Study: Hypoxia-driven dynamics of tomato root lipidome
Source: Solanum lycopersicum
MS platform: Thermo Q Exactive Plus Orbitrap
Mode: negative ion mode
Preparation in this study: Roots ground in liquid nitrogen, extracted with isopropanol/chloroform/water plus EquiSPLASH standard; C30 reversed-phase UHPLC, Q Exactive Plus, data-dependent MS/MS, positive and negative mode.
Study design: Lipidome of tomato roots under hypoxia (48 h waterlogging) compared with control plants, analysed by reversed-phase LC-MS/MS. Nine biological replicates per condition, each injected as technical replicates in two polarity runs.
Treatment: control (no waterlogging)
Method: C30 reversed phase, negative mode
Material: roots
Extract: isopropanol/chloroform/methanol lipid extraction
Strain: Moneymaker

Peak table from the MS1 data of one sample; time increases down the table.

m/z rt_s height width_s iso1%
168.8567 53 2.4e5 6 -
390.8807 53 2.4e5 6 -
302.8356 53 2.4e5 6 -
242.0245 53 2.2e5 8 -
304.8329 53 2.1e5 7 -
366.0927 53 2.0e5 6 -
324.8904 53 2.0e5 5 -
669.2460 53 1.9e5 9 -
132.8666 53 1.8e5 8 -
337.0780 53 1.7e5 6 -
348.8960 53 1.7e5 8 -
127.0364 53 1.6e5 13 -
474.1775 53 1.6e5 9 -
198.0402 53 1.5e5 13 -
296.0625 53 1.5e5 8 -
176.8886 53 1.4e5 8 -
298.1086 53 1.4e5 8 -
406.8547 53 1.3e5 6 -
328.8387 53 1.3e5 6 -
318.0905 53 1.3e5 8 -
183.8971 53 1.3e5 14 -
188.9145 53 1.3e5 8 -
333.1933 53 1.1e5 14 -
167.0202 53 1.1e5 11 -
145.0283 53 1.1e5 6 -
423.0887 53 1.0e5 6 -
272.8772 53 8.4e4 6 -
365.1094 53 7.1e4 9 -
185.8941 53 7.1e4 6 -
144.0008 53 6.6e4 9 -
327.1218 54 6.5e5 9 -
348.0540 54 6.2e5 6 -
316.9480 54 5.8e5 6 -
322.8933 54 5.3e5 6 -
358.0830 54 5.2e5 8 -
391.0806 54 4.7e5 8 -
469.1937 54 4.0e5 8 -
299.0905 54 3.9e5 8 -
228.9933 54 3.8e5 10 -
113.0228 54 3.8e5 14 -
309.1195 54 3.4e5 11 -
246.8739 54 3.2e5 6 -
314.8617 54 3.2e5 8 -
256.9029 54 3.1e5 8 -
186.1128 54 3.1e5 13 -
359.0778 54 2.5e5 6 -
374.1248 54 2.4e5 13 -
261.1343 54 2.4e5 11 -
234.8477 54 2.4e5 6 -
282.1137 54 2.4e5 13 -
250.0569 54 2.4e5 11 -
119.9457 54 2.3e5 6 -
270.8797 54 2.3e5 8 -
201.0763 54 2.3e5 13 -
129.9745 54 2.0e5 6 -
154.8797 54 2.0e5 6 -
338.8669 54 1.9e5 8 -
350.0509 54 1.9e5 6 -
401.1093 54 1.8e5 8 -
565.1929 54 1.8e5 9 -
393.0774 54 1.8e5 6 -
112.9876 54 1.7e5 13 -
431.1924 54 1.7e5 9 -
384.9356 54 1.6e5 6 -
382.8491 54 1.5e5 6 -
215.0324 54 1.5e5 6 -
345.0746 54 1.5e5 8 -
260.8510 54 1.4e5 6 -
255.0278 54 1.4e5 11 -
559.2165 54 1.4e5 6 -
336.0522 54 1.4e5 8 -
371.1373 54 1.3e5 11 -
112.9896 54 1.2e5 14 -
461.1622 54 1.2e5 11 -
211.0606 54 1.2e5 13 -
510.1539 54 1.2e5 6 -
330.8358 54 1.2e5 6 -
378.1115 54 1.2e5 6 -
302.0666 54 1.2e5 6 -
601.2274 54 1.1e5 6 -
297.1112 54 1.1e5 8 -
475.2186 54 1.1e5 9 -
391.1616 54 1.0e5 11 -
187.0605 54 9.7e4 11 -
257.0887 54 9.6e4 8 -
262.8482 54 9.6e4 6 -
257.0436 54 9.5e4 10 -
447.1509 54 9.2e4 8 -
340.8646 54 9.0e4 6 -
225.0614 54 8.5e4 10 -
173.0447 54 7.9e4 8 -
377.1457 54 7.8e4 6 -
101.0230 54 7.6e4 8 -
465.1901 54 6.8e4 6 -
323.1646 54 6.6e4 6 -
296.0825 56 2.2e5 9 -
226.0121 56 1.8e5 8 -
383.1480 56 8.4e4 6 -
280.9086 57 2.6e5 9 -
365.1376 57 2.5e5 11 -
212.9205 57 1.6e5 9 -
204.0508 57 1.3e5 9 -
323.1351 57 1.3e5 11 -
343.1401 57 9.7e4 6 -
143.0338 57 9.3e4 19 -
164.0343 57 9.3e4 13 -
456.0657 57 8.7e4 9 -
175.0604 57 8.0e4 10 -
158.9097 57 7.6e4 30 -
278.0883 59 6.4e5 13 -
145.0496 59 5.0e5 13 -
130.9430 59 4.2e5 8 -
147.0652 59 3.6e5 13 -
172.0243 59 3.4e5 13 -
410.0756 59 3.3e5 13 -
301.0718 59 3.1e5 13 -
249.0616 59 3.0e5 13 -
214.1445 59 2.9e5 11 -
189.0761 59 2.6e5 10 -
407.1565 59 2.3e5 11 -
203.0920 59 2.2e5 13 -
379.1255 59 2.0e5 11 -
165.0184 59 1.9e5 13 -
355.1114 59 1.9e5 10 -
197.0451 59 1.9e5 13 -
232.0825 59 1.8e5 10 -
231.0871 59 1.7e5 15 -
112.9466 59 1.3e5 16 -
218.0303 59 1.2e5 11 -
385.1537 59 1.2e5 13 -
265.1197 59 1.2e5 10 -
625.2717 59 1.1e5 11 -
245.1029 59 1.1e5 13 -
112.0027 59 1.0e5 13 -
183.0655 59 1.0e5 13 -
159.0289 59 1.0e5 16 -
122.0234 59 1.0e5 8 -
393.0499 59 9.7e4 14 -
319.1322 59 9.6e4 8 -
267.1240 59 9.6e4 13 -
431.2289 59 8.3e4 11 -
237.0767 59 7.7e4 13 -
172.0607 59 7.1e4 8 -
327.2179 61 6.8e5 16 23
228.1603 61 6.2e5 6 -
171.0654 61 5.9e5 10 -
159.0653 61 5.6e5 13 -
199.0970 61 5.6e5 8 -
287.1504 61 4.9e5 10 -
269.1397 61 4.8e5 10 -
175.0967 61 4.8e5 6 -
203.1283 61 4.8e5 8 -
189.1125 61 4.6e5 8 -
117.0544 61 4.4e5 10 -
177.0185 61 4.0e5 8 -
239.0924 61 3.8e5 6 -
217.1078 61 3.8e5 8 -
479.2138 61 3.8e5 8 -
227.0922 61 3.5e5 14 -
177.0549 61 3.5e5 8 -
160.9728 61 3.5e5 26 -
209.0815 61 3.3e5 11 -
257.1032 61 3.2e5 8 -
243.1237 61 3.2e5 10 -
197.0813 61 2.9e5 8 -
163.0239 61 2.9e5 19 -
215.0921 61 2.9e5 13 -
225.1130 61 2.8e5 10 -
157.0860 61 2.7e5 8 -
497.2241 61 2.7e5 8 -
173.0004 61 2.6e5 8 -
117.0179 61 2.6e5 11 -
161.0809 61 2.5e5 8 -
143.0703 61 2.4e5 10 -
245.1394 61 2.4e5 13 -
569.2450 61 2.4e5 13 -
223.0609 61 2.3e5 8 -
163.0391 61 2.2e5 10 -
165.0547 61 2.1e5 8 -
238.0720 61 2.1e5 10 -
315.1451 61 2.1e5 10 -
229.1079 61 2.1e5 10 -
208.0068 61 2.0e5 10 -
285.1709 61 2.0e5 8 -
332.9923 61 2.0e5 14 -
283.1554 61 2.0e5 14 -
611.2560 61 1.9e5 13 -
341.1972 61 1.9e5 10 -
154.0136 61 1.9e5 10 -
179.0342 61 1.8e5 8 -
207.0658 61 1.8e5 11 -
231.1236 61 1.7e5 8 -
209.0451 61 1.7e5 8 -
285.1345 61 1.7e5 14 -
323.1865 61 1.7e5 13 -
271.1553 61 1.7e5 8 -
193.0499 61 1.7e5 8 -
167.1068 61 1.7e5 5 -
136.0392 61 1.6e5 6 -
331.1224 61 1.6e5 6 -
